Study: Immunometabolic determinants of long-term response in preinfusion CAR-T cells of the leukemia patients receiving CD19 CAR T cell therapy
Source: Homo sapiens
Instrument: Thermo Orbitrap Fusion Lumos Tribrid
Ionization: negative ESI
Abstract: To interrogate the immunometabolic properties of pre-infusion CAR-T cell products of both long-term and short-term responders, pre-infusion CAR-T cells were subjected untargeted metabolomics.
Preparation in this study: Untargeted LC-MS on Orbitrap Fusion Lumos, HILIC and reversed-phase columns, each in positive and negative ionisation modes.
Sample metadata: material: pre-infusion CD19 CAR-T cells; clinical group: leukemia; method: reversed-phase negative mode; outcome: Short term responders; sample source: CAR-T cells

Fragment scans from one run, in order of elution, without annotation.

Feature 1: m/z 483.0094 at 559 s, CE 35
252.9890 = 30 | 258.9977 = 22 | 279.0040 = 51 | 290.9852 = 94 | 299.0106 = 40 | 310.9916 = 30
318.9802 = 100 | 319.0169 = 40 | 338.9861 = 98 | 339.0234 = 27 | 358.9926 = 73 | 378.9982 = 30
382.9919 = 29 | 402.9785 = 28

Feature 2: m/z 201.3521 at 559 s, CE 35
99.9254 = 54 | 100.9674 = 6 | 104.9955 = 8 | 116.9281 = 100 | 132.9902 = 10 | 139.1124 = 8
140.9957 = 6 | 145.0184 = 6 | 152.9962 = 10 | 160.9852 = 9 | 161.0021 = 6 | 180.9910 = 14
181.0077 = 7 | 188.9472 = 6

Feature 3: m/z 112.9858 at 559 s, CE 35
68.9954 = 100 | 112.9852 = 4

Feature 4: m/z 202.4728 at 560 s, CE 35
60.0739 = 7 | 96.9280 = 7 | 99.0047 = 11 | 99.9255 = 20 | 100.9333 = 15 | 116.9279 = 100
116.9952 = 84 | 117.9283 = 10 | 154.9921 = 22 | 182.9866 = 44

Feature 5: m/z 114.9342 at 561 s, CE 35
68.9954 = 4 | 97.9309 = 100 | 114.9336 = 91

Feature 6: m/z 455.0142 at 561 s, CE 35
240.9897 = 10 | 281.0021 = 7 | 290.9851 = 100 | 310.9917 = 68 | 314.9863 = 7 | 326.9859 = 12
328.9818 = 9 | 330.9978 = 52 | 351.0037 = 19 | 354.9805 = 16 | 374.9860 = 14 | 394.9935 = 8
414.9792 = 15 | 434.9818 = 8

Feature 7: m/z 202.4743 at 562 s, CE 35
66.0668 = 7 | 70.9938 = 8 | 73.9963 = 7 | 99.9253 = 22 | 100.9332 = 22 | 112.8985 = 8
114.0541 = 7 | 116.9280 = 96 | 116.9952 = 100 | 117.8812 = 7 | 154.9920 = 29 | 163.0001 = 8
182.9870 = 39

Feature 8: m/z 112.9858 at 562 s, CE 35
68.9953 = 100 | 112.9850 = 3

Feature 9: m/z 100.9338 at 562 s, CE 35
83.9304 = 39 | 100.9331 = 100

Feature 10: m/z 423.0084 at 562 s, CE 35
228.9882 = 8 | 250.9927 = 7 | 278.9849 = 100 | 298.9912 = 62 | 302.9856 = 10 | 314.9854 = 17
318.9980 = 26 | 339.0043 = 12 | 342.9804 = 21 | 343.0005 = 8 | 362.9856 = 16 | 382.9930 = 14
402.9792 = 12 | 423.0072 = 15

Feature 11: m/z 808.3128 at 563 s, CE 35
109.8871 = 53 | 113.1392 = 69 | 161.8727 = 87 | 161.9806 = 79 | 284.8954 = 82 | 290.8493 = 84
346.8862 = 85 | 406.0748 = 100 | 471.3200 = 91 | 500.2552 = 97

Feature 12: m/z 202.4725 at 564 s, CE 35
99.9255 = 30 | 100.9332 = 17 | 116.9281 = 100 | 116.9954 = 74 | 117.9284 = 12 | 136.9540 = 7
154.9922 = 29 | 173.9493 = 7 | 182.9870 = 49

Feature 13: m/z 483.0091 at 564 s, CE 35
252.9885 = 20 | 268.9841 = 21 | 279.0038 = 47 | 290.9850 = 86 | 299.0101 = 37 | 318.9799 = 100
319.0163 = 31 | 338.9861 = 93 | 339.0226 = 23 | 358.9919 = 61 | 362.9856 = 25 | 378.9986 = 36
402.9771 = 22 | 442.9916 = 28

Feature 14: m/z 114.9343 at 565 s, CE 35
68.9954 = 5 | 97.9309 = 100 | 114.9335 = 78

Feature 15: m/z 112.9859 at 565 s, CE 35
68.9954 = 100 | 112.9853 = 3

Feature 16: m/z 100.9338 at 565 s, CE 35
58.0295 = 9 | 77.9532 = 5 | 83.9306 = 16 | 84.0730 = 5 | 84.9306 = 100

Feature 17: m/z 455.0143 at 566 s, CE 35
290.9853 = 100 | 304.9832 = 9 | 306.9798 = 9 | 310.9919 = 83 | 326.9861 = 14 | 330.9982 = 60
351.0043 = 21 | 354.9804 = 18 | 374.9871 = 24 | 394.9922 = 18 | 414.9769 = 10 | 415.0021 = 10
435.0095 = 14 | 455.0138 = 9

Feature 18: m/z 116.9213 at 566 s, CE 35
99.9254 = 100 | 100.9254 = 3

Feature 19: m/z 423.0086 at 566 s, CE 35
228.9887 = 14 | 266.9852 = 10 | 278.9853 = 100 | 298.9916 = 83 | 314.9862 = 18 | 318.9982 = 33
322.9930 = 10 | 334.9930 = 11 | 339.0043 = 12 | 342.9805 = 31 | 362.9868 = 28 | 382.9930 = 24
403.0002 = 15 | 423.0071 = 25

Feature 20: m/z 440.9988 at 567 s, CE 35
264.9890 = 8 | 266.9854 = 45 | 292.9833 = 10 | 314.9863 = 11 | 316.9823 = 100 | 336.9882 = 34
340.9834 = 11 | 352.9827 = 10 | 356.9953 = 15 | 360.9889 = 8 | 380.9763 = 16 | 400.9820 = 13
420.9890 = 18 | 440.9959 = 20

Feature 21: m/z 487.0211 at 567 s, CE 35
252.9892 = 7 | 272.9954 = 8 | 278.9866 = 8 | 302.9851 = 92 | 316.9823 = 13 | 322.9912 = 100
338.9860 = 11 | 342.9976 = 50 | 363.0038 = 37 | 366.9798 = 14 | 383.0113 = 12 | 386.9873 = 13
406.9941 = 7 | 426.9999 = 9

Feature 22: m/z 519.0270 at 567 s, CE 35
314.9854 = 100 | 328.9814 = 16 | 334.9918 = 95 | 350.9842 = 13 | 354.9976 = 83 | 375.0037 = 61
378.9796 = 14 | 395.0095 = 33 | 398.9854 = 12 | 414.9799 = 11 | 418.9941 = 14 | 438.9744 = 14
439.0029 = 15 | 519.0251 = 25

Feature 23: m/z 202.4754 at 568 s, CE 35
99.9254 = 17 | 100.9261 = 7 | 100.9331 = 26 | 110.8856 = 7 | 116.9280 = 100 | 116.9953 = 76
117.9284 = 14 | 132.9902 = 8 | 139.0010 = 7 | 154.9919 = 25 | 157.1818 = 7 | 165.0705 = 7
182.9870 = 43 | 196.8870 = 7

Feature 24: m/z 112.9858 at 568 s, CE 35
68.9953 = 100 | 112.9851 = 3

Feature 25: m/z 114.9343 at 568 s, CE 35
66.9987 = 2 | 68.9955 = 3 | 97.9310 = 100 | 114.9337 = 93

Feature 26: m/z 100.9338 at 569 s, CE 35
83.9304 = 41 | 100.9332 = 100

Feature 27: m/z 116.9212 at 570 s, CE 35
99.9253 = 100 | 100.9254 = 3

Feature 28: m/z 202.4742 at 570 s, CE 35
99.9254 = 22 | 100.9256 = 9 | 100.9332 = 23 | 116.9280 = 100 | 116.9952 = 74 | 117.9282 = 16
132.9902 = 7 | 149.0560 = 7 | 154.9921 = 23 | 182.9870 = 33

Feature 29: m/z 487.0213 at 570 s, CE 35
204.9887 = 7 | 279.0055 = 8 | 302.9856 = 86 | 316.9836 = 7 | 322.9919 = 100 | 338.9861 = 11
340.9826 = 6 | 342.9982 = 53 | 363.0043 = 29 | 383.0111 = 9 | 386.9865 = 8 | 406.9937 = 6
426.9771 = 10 | 487.0209 = 12

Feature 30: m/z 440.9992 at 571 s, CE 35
116.9956 = 9 | 252.9904 = 8 | 266.9850 = 45 | 314.9861 = 9 | 316.9821 = 100 | 336.9886 = 40
340.9832 = 12 | 352.9817 = 11 | 356.9955 = 15 | 360.9899 = 11 | 380.9762 = 16 | 400.9828 = 15
420.9892 = 11 | 440.9964 = 14

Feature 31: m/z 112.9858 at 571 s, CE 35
68.9954 = 100 | 112.9852 = 3

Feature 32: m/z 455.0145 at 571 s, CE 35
146.9875 = 6 | 278.9859 = 7 | 281.0015 = 6 | 290.9850 = 100 | 310.9918 = 64 | 326.9851 = 9
328.9821 = 13 | 330.9980 = 51 | 351.0041 = 16 | 354.9801 = 12 | 374.9863 = 22 | 394.9929 = 9
434.9805 = 7 | 455.0142 = 6

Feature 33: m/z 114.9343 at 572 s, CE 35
68.9954 = 4 | 97.9309 = 100 | 114.9336 = 90

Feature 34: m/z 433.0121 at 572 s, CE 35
240.9889 = 53 | 260.9950 = 28 | 268.9839 = 82 | 278.9854 = 31 | 288.9895 = 92 | 306.9798 = 30
308.9965 = 84 | 312.9902 = 25 | 328.9821 = 36 | 329.0026 = 66 | 332.9958 = 38 | 352.9830 = 100
372.9891 = 54 | 392.9968 = 44

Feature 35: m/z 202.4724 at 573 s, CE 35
79.0777 = 6 | 99.9254 = 24 | 100.9255 = 8 | 100.9332 = 17 | 116.9281 = 100 | 116.9953 = 71
117.9283 = 16 | 154.9921 = 28 | 162.9998 = 7 | 170.1759 = 5 | 182.9870 = 40

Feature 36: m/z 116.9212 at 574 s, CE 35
99.9255 = 100 | 100.9256 = 3

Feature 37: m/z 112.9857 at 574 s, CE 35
68.9954 = 100 | 112.9852 = 3

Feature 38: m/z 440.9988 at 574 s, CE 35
116.9956 = 10 | 266.9851 = 55 | 268.9832 = 10 | 292.9832 = 9 | 316.9821 = 100 | 336.9884 = 40
340.9821 = 11 | 352.9830 = 14 | 356.9950 = 18 | 360.9907 = 9 | 380.9768 = 19 | 400.9831 = 15
420.9903 = 15 | 440.9955 = 14

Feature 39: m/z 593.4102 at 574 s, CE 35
146.0128 = 38 | 274.0165 = 37 | 300.8643 = 41 | 314.9855 = 43 | 416.5020 = 43 | 449.0237 = 40
521.1314 = 41 | 523.4550 = 47 | 547.4044 = 100 | 552.9858 = 41

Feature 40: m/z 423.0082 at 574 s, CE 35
250.9933 = 11 | 278.9854 = 100 | 298.9921 = 75 | 302.9890 = 10 | 314.9864 = 25 | 318.9982 = 36
322.9927 = 12 | 339.0042 = 15 | 342.9805 = 19 | 343.0005 = 13 | 362.9871 = 23 | 382.9933 = 19
403.0007 = 11 | 423.0077 = 20

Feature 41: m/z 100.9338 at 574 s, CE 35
83.9305 = 42 | 100.9332 = 100

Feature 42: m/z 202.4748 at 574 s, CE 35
70.9938 = 6 | 99.9254 = 17 | 100.0027 = 6 | 100.9257 = 12 | 100.9332 = 18 | 116.9280 = 100
116.9953 = 58 | 117.9283 = 15 | 154.9921 = 19 | 182.9871 = 44

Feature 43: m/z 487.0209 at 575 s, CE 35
290.9856 = 14 | 302.9854 = 95 | 322.9915 = 100 | 323.0115 = 11 | 340.9818 = 13 | 342.9977 = 63
363.0043 = 46 | 366.9799 = 9 | 367.0020 = 9 | 383.0102 = 16 | 386.9853 = 11 | 426.9755 = 11
467.0145 = 8 | 487.0204 = 13

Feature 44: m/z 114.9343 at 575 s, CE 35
68.9954 = 3 | 97.9309 = 100 | 114.9335 = 99

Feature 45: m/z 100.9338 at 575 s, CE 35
55.9133 = 4 | 58.0295 = 9 | 58.9222 = 4 | 83.9304 = 13 | 84.9305 = 100

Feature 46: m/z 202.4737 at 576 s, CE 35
98.9823 = 6 | 99.9252 = 22 | 100.9254 = 6 | 100.9332 = 20 | 116.9280 = 100 | 116.9952 = 58
117.9284 = 8 | 124.0417 = 5 | 124.9549 = 5 | 154.9920 = 18 | 155.0105 = 5 | 182.9869 = 31

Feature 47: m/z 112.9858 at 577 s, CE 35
68.9954 = 100 | 112.9852 = 3

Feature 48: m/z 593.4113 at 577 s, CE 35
82.8698 = 25 | 150.1298 = 20 | 178.1916 = 19 | 256.9843 = 21 | 303.1795 = 35 | 368.9951 = 29
418.8235 = 23 | 547.4031 = 100

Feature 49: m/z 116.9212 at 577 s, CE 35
99.9255 = 100 | 100.9256 = 3

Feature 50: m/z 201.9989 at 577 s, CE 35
55.9146 = 4 | 61.9882 = 5 | 99.9255 = 17 | 100.9256 = 5 | 116.9281 = 100 | 143.1124 = 5
191.1599 = 5

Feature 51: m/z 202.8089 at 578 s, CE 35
63.9767 = 8 | 100.9332 = 35 | 100.9366 = 8 | 104.0058 = 7 | 108.1353 = 9 | 108.9903 = 11
116.9953 = 100 | 117.9282 = 20 | 132.9898 = 10 | 137.1211 = 10 | 154.9921 = 34 | 166.1346 = 9
182.9869 = 45 | 184.0523 = 8

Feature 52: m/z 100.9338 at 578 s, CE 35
83.9305 = 41 | 100.9332 = 100

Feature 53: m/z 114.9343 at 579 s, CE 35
97.9309 = 100 | 114.9336 = 79

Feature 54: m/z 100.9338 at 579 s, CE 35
58.0296 = 11 | 83.9306 = 10 | 84.9307 = 100 | 89.8781 = 4

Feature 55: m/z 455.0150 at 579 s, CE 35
240.9886 = 12 | 280.9845 = 7 | 290.9851 = 100 | 304.9825 = 8 | 310.9917 = 63 | 326.9858 = 15
328.9822 = 11 | 330.9979 = 47 | 351.0038 = 21 | 354.9803 = 14 | 374.9862 = 28 | 394.9927 = 15
414.9757 = 8 | 415.0030 = 10

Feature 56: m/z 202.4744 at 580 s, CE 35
84.8967 = 6 | 99.9253 = 22 | 100.9255 = 8 | 100.9332 = 27 | 101.9233 = 6 | 116.9280 = 100
116.9952 = 65 | 117.9281 = 20 | 119.0106 = 7 | 154.9923 = 13 | 182.9867 = 32

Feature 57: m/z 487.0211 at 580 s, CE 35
266.9853 = 10 | 272.9946 = 12 | 302.9852 = 100 | 316.9822 = 13 | 318.9798 = 10 | 322.9915 = 93
338.9855 = 11 | 340.9824 = 8 | 342.9977 = 57 | 363.0039 = 43 | 383.0099 = 11 | 386.9868 = 10
467.0085 = 8 | 487.0161 = 8

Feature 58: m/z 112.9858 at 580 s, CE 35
68.9954 = 100 | 112.9851 = 3

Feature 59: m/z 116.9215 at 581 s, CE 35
99.9254 = 100 | 100.9255 = 4

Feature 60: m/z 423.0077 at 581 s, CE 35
266.9861 = 18 | 278.9852 = 100 | 298.9917 = 96 | 302.9866 = 19 | 314.9859 = 25 | 316.9828 = 18
318.9985 = 44 | 322.9926 = 15 | 339.0043 = 17 | 342.9799 = 32 | 362.9866 = 31 | 382.9930 = 22
403.0002 = 20 | 423.0060 = 27

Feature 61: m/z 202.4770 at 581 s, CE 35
99.0045 = 6 | 99.9253 = 21 | 100.9331 = 17 | 101.9238 = 7 | 116.9280 = 100 | 116.9952 = 60
117.9283 = 11 | 154.9923 = 20 | 182.9867 = 29

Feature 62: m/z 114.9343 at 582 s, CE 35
68.9953 = 3 | 97.9308 = 100 | 114.9335 = 82

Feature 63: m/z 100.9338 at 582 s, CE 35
83.9304 = 38 | 100.9331 = 100

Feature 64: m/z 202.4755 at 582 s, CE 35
64.0759 = 6 | 92.9953 = 7 | 96.0883 = 6 | 99.9253 = 27 | 100.9258 = 6 | 100.9331 = 23
116.9280 = 100 | 116.9951 = 51 | 117.9280 = 18 | 119.0108 = 9 | 135.0053 = 7 | 154.9923 = 28
182.9870 = 33

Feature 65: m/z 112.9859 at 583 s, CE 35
68.9954 = 100 | 112.9852 = 3

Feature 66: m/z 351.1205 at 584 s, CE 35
96.9597 = 12 | 123.0083 = 7 | 153.0062 = 10 | 178.9919 = 5 | 183.0042 = 46 | 226.9937 = 9
246.9990 = 6 | 270.9989 = 5 | 290.9855 = 14 | 291.0037 = 4 | 310.9923 = 8 | 330.9804 = 7
330.9998 = 7 | 351.1189 = 100

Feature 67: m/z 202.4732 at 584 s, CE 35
61.0573 = 5 | 68.9955 = 6 | 99.0867 = 5 | 99.9255 = 21 | 100.9256 = 8 | 100.9332 = 27
116.9281 = 100 | 116.9953 = 48 | 117.9285 = 13 | 154.9921 = 16 | 182.9870 = 26

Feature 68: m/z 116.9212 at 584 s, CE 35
99.9255 = 100 | 100.9256 = 4

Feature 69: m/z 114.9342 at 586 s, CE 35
68.9954 = 3 | 97.9309 = 100 | 114.9335 = 75

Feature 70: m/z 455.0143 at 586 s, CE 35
204.9892 = 10 | 286.9931 = 11 | 290.9851 = 100 | 304.9820 = 10 | 306.9992 = 10 | 310.9918 = 70
326.9853 = 24 | 328.9813 = 14 | 330.9978 = 69 | 351.0039 = 28 | 354.9803 = 24 | 374.9862 = 24
394.9948 = 17 | 434.9809 = 12

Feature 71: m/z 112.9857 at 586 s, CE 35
68.9954 = 100 | 112.9852 = 3

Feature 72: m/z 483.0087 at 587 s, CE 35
190.9929 = 21 | 279.0035 = 37 | 290.9853 = 86 | 299.0104 = 35 | 314.9854 = 22 | 318.9801 = 100
319.0159 = 26 | 338.9863 = 94 | 339.0240 = 23 | 358.9929 = 66 | 378.9996 = 41 | 382.9932 = 23
402.9783 = 29 | 483.0097 = 27

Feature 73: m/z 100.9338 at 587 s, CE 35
83.9304 = 39 | 100.9332 = 100

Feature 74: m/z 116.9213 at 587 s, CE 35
99.9254 = 100 | 100.9255 = 4

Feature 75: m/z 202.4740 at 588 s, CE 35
99.9253 = 21 | 100.9331 = 15 | 107.0429 = 5 | 116.9280 = 100 | 116.9952 = 45 | 117.9282 = 14
132.9900 = 8 | 154.9917 = 18 | 172.9935 = 7 | 182.9868 = 20

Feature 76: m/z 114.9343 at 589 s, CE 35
68.9954 = 4 | 97.9309 = 100 | 114.9336 = 84

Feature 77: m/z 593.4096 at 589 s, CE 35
98.9189 = 15 | 99.9303 = 16 | 243.8348 = 18 | 303.1818 = 23 | 315.8864 = 16 | 321.1914 = 48
324.2914 = 18 | 547.4017 = 100 | 552.9991 = 19

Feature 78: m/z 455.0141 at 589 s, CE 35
266.9851 = 11 | 288.9887 = 11 | 290.9851 = 100 | 304.9837 = 12 | 310.9916 = 77 | 326.9850 = 25
328.9820 = 17 | 330.9980 = 62 | 351.0045 = 21 | 354.9796 = 23 | 374.9860 = 28 | 394.9937 = 14
415.0007 = 12 | 455.0114 = 14

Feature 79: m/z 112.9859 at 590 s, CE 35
68.9954 = 100 | 112.9852 = 3

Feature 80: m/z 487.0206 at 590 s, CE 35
181.1586 = 7 | 185.0026 = 8 | 248.1386 = 8 | 266.9854 = 12 | 290.9862 = 10 | 294.9989 = 8
302.9853 = 98 | 322.9917 = 100 | 342.9977 = 51 | 363.0042 = 30 | 366.9790 = 9 | 383.0114 = 11
421.4634 = 8 | 426.9776 = 10

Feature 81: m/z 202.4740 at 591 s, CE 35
64.9462 = 6 | 99.0047 = 9 | 99.9254 = 27 | 100.9254 = 8 | 100.9332 = 16 | 114.9490 = 5
116.9280 = 100 | 116.9952 = 50 | 117.9282 = 10 | 119.0111 = 6 | 121.8589 = 6 | 139.0076 = 6
154.9919 = 16 | 182.9869 = 23

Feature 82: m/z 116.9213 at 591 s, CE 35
99.9254 = 100 | 100.9254 = 4

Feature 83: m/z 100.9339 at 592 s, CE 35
83.9305 = 43 | 100.9332 = 100

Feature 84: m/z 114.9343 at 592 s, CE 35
68.9954 = 3 | 97.9309 = 100 | 114.9336 = 78

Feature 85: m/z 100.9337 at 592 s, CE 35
83.9306 = 12 | 84.9307 = 100 | 88.0075 = 3

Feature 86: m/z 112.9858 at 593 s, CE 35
68.9954 = 100 | 112.9851 = 3

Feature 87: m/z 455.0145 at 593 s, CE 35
281.0008 = 10 | 290.9854 = 100 | 304.9825 = 9 | 310.9921 = 64 | 326.9862 = 14 | 328.9827 = 10
330.9984 = 56 | 346.9937 = 10 | 351.0047 = 18 | 354.9799 = 13 | 374.9864 = 21 | 394.9926 = 13
415.0014 = 9 | 455.0135 = 20

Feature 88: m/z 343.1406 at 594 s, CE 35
92.9952 = 22 | 146.9868 = 22 | 192.9886 = 25 | 216.9890 = 27 | 234.9984 = 30 | 256.9842 = 22
262.9934 = 35 | 282.9800 = 42 | 282.9981 = 30 | 302.9859 = 74 | 303.0042 = 22 | 322.9737 = 26
322.9924 = 65 | 343.1395 = 100

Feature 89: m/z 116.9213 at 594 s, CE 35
99.9253 = 100 | 100.9254 = 4

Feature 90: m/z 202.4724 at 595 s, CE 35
61.9882 = 5 | 97.9277 = 5 | 99.9255 = 27 | 100.9256 = 13 | 100.9333 = 20 | 101.9238 = 7
114.9488 = 7 | 116.9281 = 100 | 116.9953 = 43 | 117.9282 = 19 | 154.9920 = 16 | 182.9871 = 25

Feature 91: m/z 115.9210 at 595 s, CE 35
83.9304 = 3 | 99.9253 = 100 | 115.9202 = 87
